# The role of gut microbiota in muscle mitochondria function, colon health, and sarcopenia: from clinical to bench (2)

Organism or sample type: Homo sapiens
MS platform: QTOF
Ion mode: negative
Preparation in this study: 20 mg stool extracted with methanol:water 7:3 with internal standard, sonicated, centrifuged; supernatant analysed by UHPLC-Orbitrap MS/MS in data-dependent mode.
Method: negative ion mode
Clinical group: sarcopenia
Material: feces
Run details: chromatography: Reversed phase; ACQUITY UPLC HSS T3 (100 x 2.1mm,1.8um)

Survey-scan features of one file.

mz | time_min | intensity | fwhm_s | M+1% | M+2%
87.009 | 0.84 | 1.9e3 | 4 | - | -
323.098 | 0.84 | 1.5e3 | 4 | - | -
245.114 | 0.84 | 1.5e3 | 3 | - | -
114.020 | 0.84 | 1.4e3 | 2 | - | -
193.072 | 0.84 | 1.4e3 | 4 | - | -
133.015 | 0.84 | 9.6e3 | 3 | 5 | -
184.073 | 0.84 | 8.2e3 | 2 | 7 | -
115.004 | 0.84 | 6.5e3 | 3 | - | -
185.022 | 0.84 | 1.7e3 | 3 | - | -
85.030 | 0.84 | 1.6e3 | 4 | - | -
191.056 | 0.84 | 1.6e3 | 3 | - | -
260.114 | 0.84 | 1.5e3 | 2 | - | -
161.045 | 0.84 | 1.4e3 | 4 | - | -
110.985 | 0.84 | 1.3e3 | 4 | - | -
128.036 | 0.85 | 1.1e4 | 3 | 5 | -
78.959 | 0.85 | 7.2e3 | 18 | - | -
140.083 | 0.85 | 5.2e3 | 2 | - | -
147.030 | 0.85 | 4.8e3 | 3 | - | -
243.062 | 0.85 | 1.7e3 | 3 | - | -
292.103 | 0.85 | 1.6e3 | 3 | - | -
129.020 | 0.85 | 1.6e3 | 2 | - | -
167.021 | 0.85 | 1.3e3 | 2 | - | -
188.056 | 0.86 | 3.2e4 | 2 | 6 | -
144.066 | 0.86 | 3.2e3 | 3 | - | -
197.068 | 0.86 | 2.8e3 | 3 | - | -
257.067 | 0.86 | 1.3e3 | 2 | - | -
111.021 | 0.87 | 3.9e3 | 5 | - | -
135.031 | 0.88 | 2.5e3 | 4 | - | -
151.026 | 0.89 | 5.8e3 | 7 | 5 | -
201.025 | 0.89 | 3.5e3 | 2 | 22 | 12
61.989 | 0.89 | 1.4e3 | 12 | - | -
217.003 | 0.89 | 5.0e3 | 3 | - | -
146.966 | 0.92 | 2.1e3 | 7 | - | -
122.025 | 0.93 | 1.8e3 | 5 | - | -
78.035 | 0.94 | 1.7e3 | 5 | - | -
130.088 | 0.98 | 1.6e3 | 4 | - | -
249.978 | 1.00 | 1.6e3 | 12 | - | -
189.957 | 1.02 | 1.5e3 | 14 | - | -
93.047 | 1.08 | 1.8e3 | 2 | - | -
221.845 | 1.08 | 1.4e3 | 4 | - | -
219.848 | 1.09 | 2.2e3 | 4 | - | -
197.808 | 1.09 | 1.1e4 | 2 | - | -
195.811 | 1.09 | 9.6e3 | 2 | - | -
160.842 | 1.09 | 7.2e3 | 2 | - | -
162.839 | 1.09 | 7.0e3 | 2 | - | -
199.805 | 1.09 | 5.3e3 | 2 | - | -
141.868 | 1.09 | 2.1e3 | 11 | - | -
164.836 | 1.09 | 1.7e3 | 2 | - | -
96.961 | 1.12 | 1.7e5 | 4 | - | -
79.958 | 1.12 | 7.0e3 | 4 | - | -
122.025 | 1.12 | 6.2e3 | 2 | - | -
111.020 | 1.12 | 4.8e3 | 2 | - | -
98.957 | 1.12 | 4.0e3 | 5 | - | -
197.068 | 1.12 | 2.5e3 | 3 | - | -
61.989 | 1.12 | 2.4e3 | 4 | - | -
167.021 | 1.12 | 2.1e3 | 2 | - | -
183.016 | 1.12 | 1.8e3 | 2 | - | -
188.056 | 1.13 | 8.3e4 | 2 | 5 | -
135.031 | 1.13 | 1.9e4 | 2 | 5 | -
144.067 | 1.13 | 6.5e3 | 2 | - | -
78.035 | 1.13 | 5.3e3 | 2 | - | -
180.067 | 1.13 | 4.7e3 | 3 | 11 | -
128.036 | 1.13 | 4.6e3 | 3 | - | -
102.056 | 1.13 | 2.7e3 | 2 | - | -
100.077 | 1.13 | 1.8e3 | 2 | - | -
170.045 | 1.13 | 1.5e3 | 3 | - | -
134.047 | 1.13 | 1.5e3 | 2 | - | -
92.026 | 1.13 | 1.3e3 | 3 | - | -
151.026 | 1.14 | 7.1e4 | 3 | 3 | -
108.021 | 1.14 | 3.2e3 | 3 | - | -
243.062 | 1.14 | 3.0e3 | 3 | - | -
279.038 | 1.14 | 1.9e3 | 2 | - | -
306.057 | 1.14 | 1.9e3 | 3 | - | -
168.047 | 1.18 | 2.4e3 | 3 | - | -
175.025 | 1.19 | 4.2e4 | 3 | 4 | -
157.014 | 1.19 | 1.6e4 | 3 | 4 | -
87.045 | 1.19 | 4.2e3 | 3 | - | -
131.035 | 1.19 | 3.3e3 | 4 | - | -
113.025 | 1.19 | 1.4e3 | 4 | - | -
130.088 | 1.20 | 3.3e4 | 3 | 5 | -
77.055 | 1.23 | 8.4e3 | 4 | 6 | -
121.045 | 1.24 | 4.6e4 | 4 | 3 | 1
283.882 | 1.24 | 3.7e3 | 4 | - | -
281.885 | 1.24 | 3.6e3 | 4 | - | -
102.028 | 1.24 | 3.5e3 | 4 | - | -
245.909 | 1.25 | 3.9e3 | 5 | - | -
201.077 | 1.25 | 3.5e3 | 3 | - | -
247.906 | 1.25 | 2.7e3 | 4 | - | -
117.020 | 1.26 | 7.8e3 | 4 | 7 | -
241.884 | 1.26 | 1.4e3 | 4 | - | -
125.874 | 1.27 | 1.6e3 | 24 | - | -
267.073 | 1.29 | 4.0e3 | 3 | 12 | -
282.084 | 1.32 | 1.4e3 | 3 | - | -
103.040 | 1.40 | 2.7e3 | 5 | - | -
164.836 | 1.41 | 1.5e3 | 209 | - | -
251.078 | 1.44 | 3.1e3 | 5 | 12 | -
202.072 | 1.45 | 2.6e3 | 7 | 10 | -
215.886 | 1.54 | 3.4e3 | 5 | 16 | 64
251.863 | 1.54 | 1.9e3 | 5 | - | -
159.066 | 1.55 | 3.7e3 | 4 | - | -
253.861 | 1.55 | 1.8e3 | 5 | - | -
131.035 | 1.72 | 1.8e3 | 4 | - | -
87.046 | 1.73 | 1.3e3 | 4 | - | -
189.957 | 1.74 | 1.3e3 | 70 | - | -
143.865 | 1.77 | 2.6e3 | 105 | - | -
164.072 | 1.81 | 3.2e4 | 3 | 7 | -
147.045 | 1.81 | 1.9e3 | 3 | - | -
225.088 | 1.87 | 2.0e3 | 4 | - | -
249.978 | 1.87 | 1.6e3 | 68 | - | -
241.083 | 1.87 | 1.5e3 | 4 | - | -
108.046 | 1.88 | 1.4e3 | 4 | - | -
152.036 | 1.89 | 2.3e3 | 5 | - | -
87.046 | 2.02 | 3.2e3 | 4 | - | -
158.082 | 2.02 | 2.6e3 | 3 | - | -
131.035 | 2.03 | 5.7e3 | 4 | - | -
218.103 | 2.06 | 1.7e4 | 3 | 8 | -
213.088 | 2.13 | 1.8e3 | 3 | - | -
229.155 | 2.18 | 1.8e3 | 4 | - | -
216.088 | 2.19 | 1.5e3 | 4 | - | -
204.030 | 2.20 | 2.0e3 | 6 | - | -
189.076 | 2.22 | 1.6e3 | 3 | - | -
211.047 | 2.25 | 1.6e3 | 3 | - | -
160.041 | 2.27 | 1.1e4 | 3 | 10 | -
206.046 | 2.27 | 6.2e3 | 3 | 11 | -
178.051 | 2.27 | 1.4e3 | 4 | - | -
162.056 | 2.27 | 1.3e3 | 3 | - | -
254.067 | 2.32 | 2.0e3 | 4 | - | -
195.053 | 2.32 | 9.7e4 | 3 | 5 | 1
211.047 | 2.32 | 4.7e3 | 3 | 11 | -
180.029 | 2.32 | 4.2e3 | 3 | - | -
184.062 | 2.32 | 2.3e3 | 3 | - | -
391.111 | 2.32 | 1.7e3 | 2 | - | -
137.024 | 2.33 | 1.4e3 | 5 | - | -
208.114 | 2.36 | 4.9e3 | 3 | 13 | -
123.045 | 2.36 | 2.5e3 | 3 | - | -
203.083 | 2.38 | 3.3e3 | 3 | - | -
129.056 | 2.38 | 2.7e3 | 4 | - | -
269.915 | 2.40 | 1.4e3 | 4 | - | -
145.051 | 2.41 | 2.1e4 | 3 | 6 | -
101.061 | 2.41 | 3.8e3 | 3 | - | -
83.051 | 2.41 | 3.1e3 | 3 | - | -
131.072 | 2.41 | 6.8e4 | 3 | 4 | -
255.936 | 2.41 | 2.4e3 | 3 | - | -
85.066 | 2.41 | 2.3e3 | 3 | - | -
181.991 | 2.41 | 1.9e3 | 5 | - | -
257.933 | 2.41 | 1.5e3 | 4 | - | -
198.033 | 2.43 | 3.0e3 | 3 | 15 | 36
143.071 | 2.52 | 4.5e3 | 3 | 8 | -
284.114 | 2.52 | 2.3e3 | 3 | 17 | -
144.045 | 2.54 | 1.8e3 | 4 | - | -
141.868 | 2.55 | 4.1e3 | 137 | - | -
129.056 | 2.57 | 2.0e3 | 5 | - | -
324.022 | 2.60 | 1.9e3 | 3 | - | -
209.067 | 2.61 | 1.4e3 | 2 | - | -
267.091 | 2.67 | 2.0e3 | 3 | - | -
157.087 | 2.70 | 1.8e4 | 3 | 7 | -
325.007 | 2.70 | 1.4e3 | 3 | - | -
178.055 | 2.75 | 1.6e5 | 3 | 4 | 3
145.051 | 2.83 | 3.4e3 | 3 | - | -
101.061 | 2.83 | 1.3e3 | 3 | - | -
223.061 | 2.85 | 3.1e3 | 3 | - | -
138.056 | 2.86 | 1.6e3 | 3 | - | -
206.046 | 2.95 | 2.4e3 | 3 | - | -
345.921 | 3.03 | 2.6e3 | 3 | - | -
183.083 | 3.04 | 7.6e4 | 3 | 7 | 1
139.092 | 3.04 | 5.4e3 | 3 | 9 | -
343.923 | 3.04 | 2.7e3 | 3 | - | -
225.113 | 3.04 | 2.6e3 | 2 | - | -
182.075 | 3.04 | 1.6e3 | 3 | - | -
159.066 | 3.07 | 6.4e4 | 3 | 5 | 1
115.077 | 3.07 | 6.1e3 | 3 | - | -
97.066 | 3.07 | 5.5e3 | 3 | - | -
501.269 | 3.07 | 4.1e3 | 3 | 22 | -
283.931 | 3.07 | 2.5e3 | 3 | - | -
319.908 | 3.07 | 2.2e3 | 3 | - | -
321.905 | 3.07 | 2.2e3 | 3 | - | -
285.928 | 3.07 | 1.6e3 | 3 | - | -
181.049 | 3.07 | 1.5e3 | 3 | - | -
229.098 | 3.08 | 6.6e3 | 3 | 16 | -
87.046 | 3.09 | 2.9e4 | 3 | 3 | -
397.186 | 3.12 | 5.9e3 | 3 | 18 | -
151.040 | 3.12 | 2.1e3 | 3 | - | -
501.269 | 3.16 | 2.9e3 | 2 | 23 | -
179.035 | 3.24 | 2.0e3 | 3 | - | -
281.106 | 3.24 | 1.5e3 | 3 | - | -
285.170 | 3.25 | 2.8e3 | 3 | - | -
256.192 | 3.29 | 1.4e3 | 4 | - | -
217.108 | 3.30 | 1.6e3 | 3 | - | -
585.159 | 3.32 | 1.9e3 | 3 | 31 | -
159.066 | 3.35 | 2.7e3 | 3 | - | -
162.839 | 3.35 | 5.2e3 | 209 | - | -
107.051 | 3.36 | 2.9e4 | 3 | 6 | -
311.881 | 3.36 | 3.4e3 | 3 | - | -
313.878 | 3.36 | 3.1e3 | 3 | - | -
121.029 | 3.36 | 2.3e3 | 3 | - | -
139.040 | 3.36 | 1.9e3 | 3 | - | -
377.135 | 3.38 | 1.6e3 | 3 | - | -
160.842 | 3.39 | 5.9e3 | 209 | - | -
209.046 | 3.49 | 1.7e3 | 11 | - | -
190.051 | 3.53 | 2.8e4 | 3 | 8 | -
243.124 | 3.53 | 1.4e4 | 3 | 10 | -
146.062 | 3.53 | 1.3e4 | 3 | 9 | -
144.045 | 3.53 | 1.7e3 | 3 | - | -
229.144 | 3.55 | 2.3e3 | 3 | - | -
215.093 | 3.55 | 1.3e3 | 3 | - | -
159.067 | 3.58 | 1.2e5 | 3 | 4 | 1
115.077 | 3.58 | 2.3e4 | 3 | 6 | -
319.907 | 3.58 | 3.3e3 | 3 | - | -
321.904 | 3.58 | 3.2e3 | 3 | - | -
283.930 | 3.58 | 2.7e3 | 3 | 16 | 87
141.056 | 3.58 | 2.0e3 | 3 | - | -
285.171 | 3.59 | 1.3e3 | 3 | - | -
119.053 | 3.63 | 1.7e3 | 22 | - | -
145.087 | 3.64 | 2.5e3 | 23 | - | -
323.161 | 3.65 | 1.8e3 | 6 | 21 | -
243.124 | 3.66 | 2.3e3 | 3 | - | -
379.179 | 3.67 | 1.4e3 | 3 | - | -
241.108 | 3.70 | 6.6e3 | 3 | 13 | -
184.097 | 3.71 | 1.3e3 | 3 | - | -
159.066 | 3.73 | 3.3e3 | 3 | - | -
355.104 | 3.74 | 1.7e3 | 3 | - | -
173.082 | 3.77 | 1.9e4 | 3 | 6 | -
111.082 | 3.77 | 1.8e3 | 3 | - | -
485.274 | 3.86 | 1.3e3 | 4 | 37 | -
209.082 | 3.87 | 4.0e4 | 3 | 7 | 1
369.923 | 3.87 | 3.6e3 | 3 | 13 | 84
254.067 | 3.88 | 3.2e3 | 3 | 14 | -
301.071 | 3.89 | 1.7e3 | 3 | - | -
245.139 | 3.91 | 1.8e3 | 3 | - | -
285.171 | 3.91 | 1.8e3 | 2 | - | -
343.082 | 3.93 | 1.6e3 | 3 | 23 | -
402.155 | 3.94 | 1.4e3 | 4 | 28 | -
165.056 | 3.94 | 2.4e3 | 6 | - | -
219.846 | 3.96 | 5.1e3 | 59 | - | -
323.161 | 3.99 | 4.3e3 | 3 | 17 | -
500.217 | 3.99 | 2.4e3 | 3 | 21 | -
318.909 | 3.99 | 1.6e3 | 4 | - | -
98.067 | 4.00 | 8.1e4 | 3 | 4 | -
156.072 | 4.00 | 5.2e4 | 3 | 6 | -
112.082 | 4.00 | 6.2e3 | 4 | 9 | -
316.912 | 4.00 | 1.7e3 | 4 | - | -
97.060 | 4.01 | 2.7e3 | 4 | - | -
155.065 | 4.01 | 1.6e3 | 4 | - | -
204.067 | 4.08 | 9.1e4 | 3 | 7 | 1
220.061 | 4.08 | 1.2e4 | 4 | 10 | -
158.061 | 4.08 | 7.2e3 | 3 | 15 | -
144.045 | 4.08 | 5.0e3 | 3 | 12 | -
328.931 | 4.08 | 3.3e3 | 3 | 12 | 51
128.051 | 4.08 | 2.4e3 | 3 | 14 | -
146.061 | 4.08 | 1.7e3 | 3 | - | -
249.051 | 4.08 | 1.7e3 | 4 | - | -
125.874 | 4.08 | 1.6e3 | 5 | - | -
130.066 | 4.08 | 1.6e3 | 3 | - | -
174.056 | 4.08 | 1.5e3 | 4 | - | -
116.050 | 4.08 | 1.4e3 | 4 | - | -
142.066 | 4.08 | 1.3e3 | 3 | - | -
485.274 | 4.08 | 1.3e3 | 6 | 27 | -
193.050 | 4.09 | 1.8e3 | 3 | - | -
335.160 | 4.10 | 1.8e3 | 8 | 26 | -
101.061 | 4.12 | 3.4e4 | 3 | 4 | -
327.086 | 4.16 | 5.7e3 | 3 | 17 | -
609.181 | 4.16 | 4.3e3 | 3 | 26 | -
672.176 | 4.16 | 2.3e3 | 3 | 31 | -
645.157 | 4.16 | 2.2e3 | 3 | 24 | 27
329.102 | 4.17 | 2.6e3 | 3 | 17 | -
367.211 | 4.18 | 1.4e3 | 3 | - | -
485.275 | 4.25 | 7.2e4 | 3 | 18 | 2
548.270 | 4.25 | 1.7e4 | 3 | 19 | 3
521.251 | 4.25 | 4.5e3 | 3 | 28 | 27
369.191 | 4.25 | 4.2e3 | 3 | 19 | -
489.212 | 4.25 | 4.0e3 | 3 | 24 | -
583.242 | 4.25 | 3.3e3 | 3 | 22 | -
307.166 | 4.26 | 1.9e3 | 4 | 16 | -
101.061 | 4.28 | 3.8e4 | 3 | 4 | -
271.191 | 4.28 | 2.8e3 | 3 | - | -
315.123 | 4.28 | 5.8e3 | 3 | 17 | -
165.041 | 4.28 | 3.2e3 | 4 | - | -
289.905 | 4.28 | 1.7e3 | 3 | - | -
635.307 | 4.32 | 3.1e3 | 4 | 39 | -
165.072 | 4.33 | 1.6e4 | 3 | 9 | -
121.082 | 4.33 | 1.3e4 | 3 | 8 | -
157.087 | 4.36 | 1.8e3 | 32 | - | -
327.087 | 4.36 | 1.3e3 | 4 | - | -
307.165 | 4.37 | 1.9e3 | 3 | - | -
235.000 | 4.41 | 2.0e4 | 3 | 9 | 6
278.990 | 4.41 | 1.7e4 | 3 | 11 | 7
245.139 | 4.41 | 6.7e3 | 3 | 13 | -
174.997 | 4.41 | 3.7e3 | 3 | 9 | -
150.002 | 4.41 | 1.7e3 | 3 | - | -
187.098 | 4.42 | 6.4e4 | 3 | 7 | 1
125.097 | 4.42 | 4.6e3 | 3 | - | -
311.962 | 4.42 | 1.6e3 | 3 | - | -
347.938 | 4.42 | 1.6e3 | 3 | - | -
349.935 | 4.42 | 1.5e3 | 3 | - | -
173.082 | 4.43 | 1.7e3 | 3 | - | -
483.259 | 4.43 | 1.5e4 | 3 | 20 | -
546.254 | 4.43 | 2.7e3 | 3 | 26 | -
285.113 | 4.45 | 9.8e3 | 3 | 14 | -
337.176 | 4.45 | 5.4e3 | 3 | 18 | -
241.123 | 4.45 | 4.7e3 | 3 | 17 | -
261.161 | 4.45 | 4.6e3 | 3 | 15 | -
392.098 | 4.45 | 3.3e3 | 3 | 22 | -
305.150 | 4.45 | 2.3e3 | 3 | 18 | -
414.187 | 4.45 | 1.8e3 | 5 | 25 | -
373.153 | 4.45 | 1.5e3 | 3 | - | -
329.102 | 4.46 | 1.8e4 | 3 | 16 | 3
487.236 | 4.46 | 7.3e3 | 3 | 22 | 6
351.191 | 4.46 | 2.5e3 | 9 | 22 | -
387.168 | 4.47 | 1.3e3 | 6 | - | -
481.243 | 4.48 | 1.4e3 | 3 | 25 | -
235.139 | 4.49 | 4.6e3 | 3 | 12 | -
121.029 | 4.50 | 1.6e3 | 3 | - | -
493.243 | 4.51 | 3.2e3 | 3 | 29 | -
261.161 | 4.53 | 3.7e3 | 3 | 14 | -
337.176 | 4.53 | 3.6e3 | 3 | - | -
305.150 | 4.53 | 2.4e3 | 3 | - | -
312.144 | 4.53 | 2.0e3 | 6 | 17 | -
243.029 | 4.53 | 1.5e3 | 6 | - | -
467.264 | 4.54 | 4.0e3 | 3 | 26 | -
173.118 | 4.54 | 1.5e3 | 3 | - | -
255.822 | 4.56 | 3.7e3 | 36 | - | -
219.846 | 4.57 | 5.7e3 | 37 | - | -
159.102 | 4.57 | 4.1e3 | 24 | - | -
349.176 | 4.59 | 1.7e3 | 7 | 22 | -
321.181 | 4.60 | 9.9e3 | 5 | 18 | 3
271.191 | 4.60 | 5.6e3 | 3 | 15 | -
91.056 | 4.61 | 8.1e4 | 3 | 4 | -
357.158 | 4.61 | 4.9e3 | 5 | 18 | 29
384.177 | 4.61 | 3.6e3 | 5 | 19 | -
457.233 | 4.61 | 3.4e3 | 3 | 25 | -
135.045 | 4.61 | 2.4e3 | 3 | - | -
293.079 | 4.61 | 1.4e3 | 2 | - | -
317.150 | 4.62 | 2.5e3 | 3 | 18 | -
259.181 | 4.62 | 1.4e3 | 6 | - | -
197.808 | 4.62 | 7.4e3 | 209 | - | -
195.811 | 4.64 | 6.5e3 | 210 | - | -
199.805 | 4.64 | 3.8e3 | 209 | - | -
245.139 | 4.64 | 1.7e3 | 3 | - | -
257.819 | 4.66 | 4.1e3 | 36 | - | -
530.259 | 4.67 | 4.1e3 | 3 | 23 | -
221.843 | 4.67 | 3.3e3 | 16 | - | -
503.240 | 4.67 | 1.9e3 | 3 | 28 | 36
527.285 | 4.67 | 1.8e3 | 3 | 26 | -
629.309 | 4.72 | 4.9e3 | 5 | 31 | 33
549.343 | 4.72 | 2.8e3 | 4 | 34 | -
283.118 | 4.72 | 2.5e3 | 4 | 17 | -
678.309 | 4.72 | 1.5e3 | 7 | - | -
593.335 | 4.73 | 3.1e5 | 5 | 30 | 4
656.329 | 4.73 | 5.2e4 | 3 | 24 | 4
691.300 | 4.73 | 8.1e3 | 5 | 30 | 9
243.124 | 4.73 | 6.5e3 | 3 | 14 | -
591.317 | 4.73 | 4.8e3 | 5 | 32 | -
317.150 | 4.75 | 1.4e3 | 3 | - | -
686.338 | 4.77 | 1.5e3 | 5 | 37 | -
623.343 | 4.77 | 8.2e3 | 5 | 38 | 6
913.504 | 4.80 | 1.9e3 | 3 | 44 | -
319.166 | 4.81 | 4.8e4 | 3 | 13 | -
382.161 | 4.81 | 1.0e4 | 3 | 17 | -
61.989 | 4.81 | 6.9e3 | 17 | - | -
384.176 | 4.81 | 2.0e3 | 3 | 22 | -
355.142 | 4.81 | 2.0e3 | 3 | - | -
357.156 | 4.81 | 1.7e3 | 4 | - | -
259.181 | 4.82 | 3.5e3 | 4 | 15 | -
317.196 | 4.83 | 1.4e3 | 3 | - | -
287.149 | 4.84 | 1.5e3 | 3 | - | -
141.868 | 4.85 | 1.4e3 | 18 | - | -
376.103 | 4.87 | 6.0e3 | 5 | 21 | -
219.845 | 4.87 | 4.5e3 | 16 | - | -
221.843 | 4.87 | 2.8e3 | 15 | - | -
313.108 | 4.88 | 3.0e3 | 6 | 19 | -
349.084 | 4.89 | 1.5e3 | 6 | 25 | -
255.822 | 4.90 | 3.1e3 | 16 | - | -
413.163 | 4.90 | 2.6e3 | 5 | - | -
257.166 | 4.90 | 1.7e3 | 3 | - | -
257.819 | 4.91 | 3.2e3 | 15 | - | -
479.264 | 4.96 | 1.7e4 | 2 | 22 | -
542.259 | 4.96 | 6.0e3 | 3 | 26 | -
515.240 | 4.96 | 3.0e3 | 3 | 27 | -
289.192 | 4.96 | 1.4e3 | 7 | - | -
577.231 | 4.96 | 1.4e3 | 2 | - | -
401.184 | 4.96 | 1.3e3 | 3 | - | -
472.243 | 4.97 | 1.5e3 | 3 | - | -
428.203 | 4.97 | 1.4e3 | 3 | 26 | -
481.280 | 4.99 | 9.0e3 | 3 | 21 | 5
544.274 | 4.99 | 3.3e3 | 3 | 32 | -
227.035 | 5.02 | 1.9e4 | 3 | 10 | -
387.876 | 5.02 | 2.2e3 | 3 | 19 | 87
255.066 | 5.02 | 1.4e3 | 3 | - | -
477.249 | 5.02 | 7.7e3 | 3 | 23 | -
162.839 | 5.02 | 4.1e3 | 17 | - | -
540.243 | 5.02 | 1.9e3 | 3 | 27 | -
201.113 | 5.03 | 1.5e4 | 6 | - | -
479.266 | 5.07 | 3.7e5 | 3 | 23 | 3
542.261 | 5.07 | 2.5e5 | 3 | 22 | 3
959.536 | 5.07 | 8.6e4 | 2 | 48 | 9
515.241 | 5.07 | 5.8e4 | 3 | 19 | 24
577.231 | 5.07 | 1.5e4 | 3 | 21 | 7
593.256 | 5.07 | 2.7e3 | 4 | 28 | -
640.104 | 5.07 | 5.1e3 | 4 | 25 | 90
564.240 | 5.07 | 2.3e3 | 4 | 30 | -
